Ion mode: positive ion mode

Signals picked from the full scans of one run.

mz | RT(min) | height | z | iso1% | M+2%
130.967 | 12.20 | 1.9e1 | - | - | -
108.969 | 12.20 | 6.1e0 | - | - | -
379.306 | 12.21 | 3.6e1 | - | - | -
110.017 | 12.21 | 3.5e1 | - | - | -
112.518 | 12.21 | 2.9e1 | - | - | -
349.302 | 12.21 | 1.6e1 | - | - | -
159.969 | 12.21 | 1.2e1 | - | - | -
142.999 | 12.21 | 7.1e0 | - | - | -
580.280 | 12.21 | 4.1e0 | - | - | -
242.891 | 12.22 | 9.1e0 | - | - | -
169.979 | 12.22 | 8.5e0 | - | - | -
112.961 | 12.23 | 1.1e1 | - | - | -
188.984 | 12.24 | 4.1e0 | - | - | -
182.969 | 12.24 | 3.7e1 | - | - | -
179.999 | 12.24 | 5.1e0 | - | - | -
139.031 | 12.24 | 4.7e0 | - | - | -
165.982 | 12.25 | 1.3e1 | - | - | -
101.510 | 12.25 | 9.1e0 | - | - | -
371.278 | 12.26 | 2.2e1 | - | - | -
277.175 | 12.26 | 1.3e1 | - | - | -
126.972 | 12.26 | 8.1e0 | - | - | -
109.961 | 12.26 | 3.0e0 | - | - | -
454.292 | 12.27 | 2.8e1 | - | - | -
113.016 | 12.27 | 2.1e1 | - | - | -
158.002 | 12.27 | 1.0e1 | - | - | -
101.964 | 12.28 | 5.1e0 | - | - | -
141.001 | 12.29 | 2.5e1 | - | - | -
261.239 | 12.29 | 5.1e0 | - | - | -
109.024 | 12.29 | 3.0e0 | - | - | -
110.961 | 12.30 | 3.1e0 | - | - | -
143.961 | 12.30 | 4.2e1 | - | - | -
145.956 | 12.30 | 2.0e1 | - | - | -
187.971 | 12.30 | 7.1e0 | - | - | -
200.998 | 12.30 | 4.1e0 | - | - | -
425.378 | 12.30 | 3.0e0 | - | - | -
258.893 | 12.31 | 1.4e1 | - | - | -
142.991 | 12.31 | 1.1e1 | - | - | -
205.196 | 12.31 | 4.1e0 | - | - | -
241.887 | 12.32 | 3.4e1 | - | - | -
163.994 | 12.32 | 6.1e0 | - | - | -
